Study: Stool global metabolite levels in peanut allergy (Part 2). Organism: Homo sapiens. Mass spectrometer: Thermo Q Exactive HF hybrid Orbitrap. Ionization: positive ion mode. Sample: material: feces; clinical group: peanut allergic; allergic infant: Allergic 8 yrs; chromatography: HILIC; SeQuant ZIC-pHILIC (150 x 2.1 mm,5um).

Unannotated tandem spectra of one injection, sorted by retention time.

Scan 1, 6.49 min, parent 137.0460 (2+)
{137.0462, 100}  {110.0353, 7}  {119.0354, 3}  {94.0406, 2}  {120.0398, 2}  {55.0299, 2}  {82.0407, 1}  {120.0194, 1}

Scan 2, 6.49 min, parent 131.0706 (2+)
{113.0600, 100}  {131.0712, 95}  {67.0551, 70}  {85.0655, 47}  {95.0498, 44}  {69.0707, 33}  {71.0500, 14}  {83.0501, 13}  {57.0709, 7}  {57.0346, 6}  {69.0345, 6}  {82.1546, 5}  {75.3131, 5}  {107.8775, 5}

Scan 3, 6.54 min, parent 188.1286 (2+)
{188.1284, 100}  {170.1174, 62}  {170.0813, 60}  {101.0602, 43}  {55.0552, 36}  {100.0762, 30}  {124.0761, 24}  {142.0861, 20}  {88.0764, 19}  {70.0659, 18}  {84.0451, 17}  {152.0709, 17}  {88.1127, 15}  {83.0499, 14}

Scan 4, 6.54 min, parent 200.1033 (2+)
{200.1037, 100}  {182.0813, 41}  {183.0651, 33}  {58.0660, 25}  {126.0551, 23}  {136.0759, 22}  {165.0544, 20}  {154.0865, 13}  {164.0706, 12}  {152.0712, 8}  {137.0598, 7}  {87.0562, 7}  {123.0682, 6}  {182.1002, 5}

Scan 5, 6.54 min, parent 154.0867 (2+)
{154.0863, 100}  {110.0605, 17}  {96.0450, 13}  {136.0758, 4}  {59.0501, 4}  {126.0549, 3}  {108.0447, 3}  {94.0660, 1}  {94.3624, 1}  {75.3279, 1}  {86.0021, 1}  {85.9510, 1}  {78.6835, 1}  {82.1974, 1}

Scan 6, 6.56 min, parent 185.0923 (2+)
{185.0922, 100}  {167.0818, 84}  {125.0712, 28}  {150.0551, 26}  {155.0815, 22}  {96.0688, 17}  {80.0502, 15}  {123.0557, 14}  {95.0610, 13}  {168.0790, 11}  {68.0502, 10}  {70.0659, 10}  {108.0449, 9}  {109.0764, 9}

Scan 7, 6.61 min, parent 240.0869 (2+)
{240.0867, 100}  {194.0814, 21}  {123.0682, 19}  {150.0552, 17}  {126.0664, 6}  {94.0657, 6}  {122.0604, 4}  {114.0666, 4}  {138.0552, 3}  {222.0754, 3}  {166.0868, 2}  {148.0760, 2}  {176.0705, 2}  {106.0656, 1}

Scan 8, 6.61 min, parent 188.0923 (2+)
{170.1175, 100}  {170.0814, 64}  {188.0921, 55}  {101.0602, 54}  {55.0551, 44}  {100.0763, 35}  {88.0764, 31}  {124.0759, 25}  {70.0659, 23}  {152.0704, 21}  {84.0451, 18}  {142.0867, 18}  {83.0498, 17}  {56.0504, 15}

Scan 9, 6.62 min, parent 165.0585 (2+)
{147.0475, 100}  {119.0528, 43}  {123.0443, 25}  {55.0551, 20}  {101.0602, 17}  {95.0498, 7}

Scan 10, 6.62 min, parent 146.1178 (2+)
{100.1126, 100}  {100.0763, 67}  {146.1177, 56}  {82.0659, 11}  {84.0451, 10}  {86.0607, 9}  {128.0709, 6}  {56.0503, 5}  {85.0892, 5}  {72.0813, 5}  {110.0602, 4}

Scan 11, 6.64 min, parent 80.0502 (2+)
{80.0502, 100}  {53.0395, 1}

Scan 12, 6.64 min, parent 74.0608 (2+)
{74.0608, 100}  {56.0504, 87}  {57.0344, 36}

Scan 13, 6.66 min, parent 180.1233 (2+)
{180.1229, 100}  {118.0866, 12}  {162.1126, 10}  {134.0968, 7}  {88.0764, 6}  {70.0659, 6}  {74.0609, 4}  {56.0505, 4}  {145.0496, 3}  {100.0762, 2}  {144.1019, 2}  {132.1021, 2}  {117.0554, 2}  {133.0524, 2}

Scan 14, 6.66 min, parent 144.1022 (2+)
{98.0970, 100}  {144.1020, 70}  {98.0606, 26}  {126.0916, 16}  {55.0551, 7}  {81.0706, 6}  {56.0504, 6}  {70.0659, 5}

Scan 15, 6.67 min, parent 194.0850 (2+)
{148.0791, 100}  {194.0836, 88}  {133.0319, 48}  {100.0764, 28}  {61.0115, 22}  {146.0814, 6}  {72.0816, 6}  {87.0269, 5}  {150.0551, 5}

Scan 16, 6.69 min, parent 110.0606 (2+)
{110.0605, 100}  {82.0659, 4}  {67.0424, 3}  {112.0398, 2}  {80.0502, 1}  {65.0394, 1}  {78.0811, 1}

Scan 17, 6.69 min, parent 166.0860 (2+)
{149.0460, 100}  {120.0810, 48}  {124.0508, 46}  {142.0611, 9}  {107.0246, 8}  {96.0561, 7}  {69.0455, 7}  {94.0407, 6}  {67.0298, 6}  {103.0547, 5}  {55.0300, 5}  {79.0299, 5}

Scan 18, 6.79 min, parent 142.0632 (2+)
{96.0639, 100}  {97.0721, 97}  {95.0609, 27}  {124.0593, 17}  {98.0799, 8}  {69.0535, 5}

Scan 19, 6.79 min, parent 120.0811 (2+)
{120.0812, 100}  {103.0548, 36}  {93.0704, 6}  {91.0549, 5}  {95.0497, 3}  {105.0455, 2}

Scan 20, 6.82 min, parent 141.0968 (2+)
{95.0610, 100}  {96.0688, 86}  {123.0555, 13}  {97.0765, 8}  {68.0503, 7}

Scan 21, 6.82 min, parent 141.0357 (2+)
{95.0610, 100}  {96.0688, 93}  {123.0555, 11}  {97.0766, 8}  {68.0503, 6}  {54.0347, 5}

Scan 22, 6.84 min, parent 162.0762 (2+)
{144.0655, 100}  {84.0451, 85}  {102.0553, 48}  {120.0659, 38}  {162.0766, 34}  {74.0607, 26}  {116.0714, 19}  {56.0504, 16}  {126.0554, 10}  {72.0453, 6}  {106.0504, 4}

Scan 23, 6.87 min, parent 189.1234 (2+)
{143.1180, 100}  {86.0972, 88}  {132.1022, 76}  {189.1229, 14}  {75.0561, 12}  {69.0708, 9}  {144.0657, 5}  {171.1132, 4}

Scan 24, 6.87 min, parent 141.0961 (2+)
{95.0610, 100}  {96.0688, 95}  {123.0556, 13}  {97.0766, 8}  {68.0503, 6}  {54.0347, 5}

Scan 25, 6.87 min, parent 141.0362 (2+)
{95.0610, 100}  {96.0688, 90}  {123.0556, 12}  {68.0503, 8}  {97.0767, 7}  {54.0347, 4}

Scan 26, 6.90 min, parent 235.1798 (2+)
{86.0971, 100}  {235.1805, 46}  {58.0660, 6}

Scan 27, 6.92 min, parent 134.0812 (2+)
{99.0447, 100}  {117.0548, 39}  {116.0707, 36}  {86.0607, 15}  {78.2772, 15}  {69.0343, 14}  {96.2318, 14}  {74.9573, 13}  {77.7549, 12}  {89.6037, 12}  {81.7912, 12}  {93.9175, 12}  {78.3868, 12}  {78.3025, 11}

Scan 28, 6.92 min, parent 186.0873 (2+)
{186.0878, 100}  {114.0666, 45}  {140.0820, 34}  {128.0709, 25}  {168.0634, 11}  {69.0455, 8}  {82.0657, 6}  {168.0780, 5}  {140.1439, 5}  {138.0550, 3}  {81.0705, 3}  {115.0869, 2}  {55.0551, 2}  {70.0659, 2}

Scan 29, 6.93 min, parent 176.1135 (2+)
{129.1049, 100}  {111.0815, 17}  {130.1228, 11}  {176.1131, 9}

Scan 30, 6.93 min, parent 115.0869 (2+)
{70.0659, 100}  {115.0870, 26}  {97.0765, 7}
